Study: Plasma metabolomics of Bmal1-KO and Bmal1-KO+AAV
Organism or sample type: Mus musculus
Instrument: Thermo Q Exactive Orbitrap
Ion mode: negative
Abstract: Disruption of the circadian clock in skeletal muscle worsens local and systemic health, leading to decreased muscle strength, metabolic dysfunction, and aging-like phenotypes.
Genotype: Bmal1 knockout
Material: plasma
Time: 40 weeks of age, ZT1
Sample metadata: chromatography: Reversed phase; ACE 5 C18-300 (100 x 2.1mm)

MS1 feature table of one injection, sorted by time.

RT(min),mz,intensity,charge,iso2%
0.05,113.926,1.4e5,-,-
0.05,184.916,1.9e5,-,-
0.05,290.853,1.4e5,-,-
0.05,157.931,1.3e5,-,-
0.05,197.902,1.2e5,-,-
0.06,465.304,8.8e5,1,6
0.06,178.815,7.9e5,-,-
0.06,207.918,6.9e5,-,-
0.06,579.390,5.6e5,1,-
0.06,203.936,5.2e5,-,-
0.06,197.890,5.2e5,-,-
0.06,176.817,4.5e5,-,-
0.06,192.928,4.2e5,-,-
0.06,163.929,4.1e5,-,-
0.06,180.813,3.9e5,-,-
0.06,153.900,3.3e5,-,-
0.06,129.976,3.2e5,-,-
0.06,337.311,2.5e5,-,-
0.06,826.559,2.5e5,1,-
0.06,159.887,2.1e5,-,-
0.06,572.131,2.1e5,-,-
0.06,159.947,1.8e5,-,-
0.06,194.924,1.8e5,-,-
0.06,828.574,1.7e5,1,-
0.06,175.929,1.6e5,-,-
0.06,173.118,1.6e5,-,-
0.06,199.887,1.6e5,-,-
0.06,830.590,1.5e5,1,-
0.06,161.884,1.4e5,-,-
0.06,123.902,1.4e5,-,-
0.06,90.933,1.3e5,-,-
0.06,269.131,1.3e5,-,-
0.06,157.087,1.2e5,-,-
0.06,325.853,1.0e5,-,-
0.06,143.071,1.0e5,-,-
0.06,155.897,1.0e5,-,-
0.06,136.863,5.8e5,-,-
0.06,170.871,3.1e5,-,-
0.06,126.881,2.6e5,-,-
0.06,172.868,2.1e5,-,-
0.06,128.878,1.6e5,-,-
0.06,248.960,1.2e5,-,-
0.06,394.890,1.1e5,-,-
0.07,180.899,8.6e5,1,33
0.07,136.910,7.2e5,-,-
0.07,305.082,3.5e5,-,-
0.07,137.024,3.0e5,-,-
0.07,138.907,2.5e5,-,-
0.07,140.986,1.1e5,-,-
0.07,100.904,1.0e5,-,-
0.07,231.931,7.7e5,1,-
0.07,187.942,4.0e5,-,-
0.07,145.942,3.9e5,-,-
0.07,189.931,3.6e5,-,-
0.07,321.872,3.6e5,1,9
0.07,98.906,1.6e5,-,-
0.07,194.905,1.5e5,-,-
0.07,316.870,1.4e5,-,-
0.07,96.969,1.0e5,-,-
0.07,240.911,8.8e5,-,-
0.07,188.933,8.4e5,-,-
0.07,262.858,7.6e5,1,2
0.07,258.915,7.2e5,1,-
0.07,408.788,4.5e5,1,20
0.07,306.868,4.4e5,1,-
0.07,280.868,2.6e5,-,-
0.07,334.863,2.6e5,-,-
0.07,340.835,2.6e5,1,-
0.07,554.718,2.5e5,-,-
0.07,291.083,2.4e5,-,-
0.07,335.862,2.3e5,-,-
0.07,147.939,2.3e5,-,-
0.07,476.776,2.3e5,-,-
0.07,396.788,2.3e5,-,-
0.07,326.829,2.2e5,1,31
0.07,376.851,2.2e5,-,-
0.07,264.873,1.9e5,-,-
0.07,386.840,1.9e5,-,-
0.07,320.886,1.8e5,1,-
0.07,100.004,1.7e5,-,-
0.07,212.916,1.7e5,-,-
0.07,298.835,1.7e5,-,-
0.07,424.783,1.5e5,-,-
0.07,179.936,1.5e5,-,-
0.07,482.789,1.4e5,-,-
0.07,72.992,1.3e5,-,-
0.07,88.003,1.3e5,-,-
0.07,100.953,1.3e5,-,-
0.07,404.846,1.2e5,-,-
0.07,362.875,1.2e5,1,11
0.07,472.833,1.1e5,-,-
0.07,250.858,1.1e5,-,-
0.07,307.854,1.1e5,-,-
0.08,180.973,4.4e5,-,-
0.08,207.931,3.3e5,1,-
0.08,206.972,2.9e5,-,-
0.08,152.978,2.2e5,-,-
0.08,326.903,2.1e5,-,-
0.08,188.913,1.4e5,-,-
0.09,121.029,8.9e5,1,-
0.09,186.934,2.1e5,1,-
0.09,173.926,1.5e5,-,-
0.09,129.056,1.5e5,-,-
0.09,115.921,1.1e5,-,-
0.09,115.040,2.1e5,-,-
0.10,101.024,3.0e5,1,-
0.10,171.020,1.1e5,-,-
0.10,113.024,1.0e5,-,-
0.15,207.051,4.8e5,1,2
0.15,99.008,1.2e5,-,-
0.24,75.008,1.5e5,-,-
0.29,96.969,1.6e5,-,-
0.33,87.008,2.4e5,-,-
0.33,102.956,1.6e5,-,-
0.35,103.040,1.2e5,-,-
0.39,96.960,1.3e5,-,-
0.50,200.965,1.6e5,-,-
0.54,198.936,1.6e5,-,-
0.55,248.960,1.7e5,-,-
0.56,157.012,2.1e5,-,-
0.59,160.842,2.5e5,-,-
0.59,162.839,2.4e5,-,-
0.59,170.871,2.1e5,-,-
0.59,126.881,1.8e5,-,-
0.59,172.868,1.3e5,-,-
0.59,128.878,1.0e5,-,-
0.61,150.947,2.4e5,1,9
0.61,175.959,6.5e5,-,-
0.61,176.952,1.3e5,-,-
0.61,263.930,1.0e5,-,-
0.62,203.004,1.2e5,1,-
0.62,278.907,2.6e5,1,-
0.62,264.927,2.3e5,-,-
0.62,166.924,1.4e5,-,-
0.62,218.982,1.2e5,-,-
0.62,406.910,1.1e5,-,-
0.62,172.940,1.1e5,-,-
0.62,70.998,1.2e5,-,-
0.63,386.939,8.5e5,-,-
0.63,164.927,3.7e5,-,-
0.63,548.851,2.6e5,1,23
0.63,176.960,2.4e5,-,-
0.63,292.928,2.1e5,1,13
0.63,308.906,1.2e5,-,-
0.63,86.993,1.1e5,-,-
0.63,392.889,1.1e5,1,52
0.63,148.950,4.7e5,-,-
0.63,178.949,4.5e5,1,-
0.63,532.874,4.2e5,1,36
0.63,434.871,4.2e5,-,-
0.63,262.929,3.9e5,-,-
0.63,387.940,3.8e5,-,-
0.63,388.937,3.8e5,1,17
0.63,516.896,3.5e5,1,56
0.63,322.941,2.8e5,1,40
0.63,246.960,2.8e5,1,-
0.63,245.965,2.3e5,-,-
0.63,306.926,1.7e5,-,-
0.63,280.904,1.3e5,-,-
0.63,276.952,1.3e5,1,-
0.63,218.945,1.1e5,-,-
0.63,244.964,7.3e5,-,-
0.63,156.963,3.0e5,-,-
0.63,200.952,1.6e5,-,-
0.63,600.861,1.3e5,1,39
0.63,616.838,1.1e5,-,-
0.64,470.904,6.3e5,1,31
0.64,486.881,5.6e5,1,-
0.64,502.859,1.5e5,1,-
0.64,426.933,1.2e5,1,57
0.64,340.946,7.4e5,1,32
0.64,372.901,6.3e5,1,-
0.64,178.977,5.4e5,-,-
0.64,554.868,3.8e5,1,-
0.64,622.855,2.2e5,-,-
0.64,206.972,2.2e5,-,-
0.64,540.888,1.3e5,-,-
0.64,570.845,1.2e5,-,-
0.64,539.893,1.2e5,-,-
0.65,492.898,9.1e5,1,17
0.65,560.885,6.6e5,1,16
0.65,440.888,5.9e5,1,-
0.65,476.921,5.3e5,1,39
0.65,508.875,4.4e5,1,-
0.65,544.908,3.9e5,1,30
0.65,576.862,3.8e5,-,-
0.65,216.937,1.4e5,-,-
0.65,628.873,4.1e5,1,25
0.65,696.860,2.6e5,1,-
0.65,612.895,2.5e5,1,35
0.65,644.849,2.4e5,-,-
0.65,712.836,2.0e5,-,-
0.65,157.011,1.6e5,-,-
0.65,680.883,1.6e5,-,-
0.65,780.821,1.2e5,-,-
0.65,832.834,1.2e5,1,-
0.65,634.890,5.5e5,1,25
0.65,110.970,4.1e5,-,-
0.65,702.877,3.8e5,1,19
0.65,764.846,1.5e5,1,-
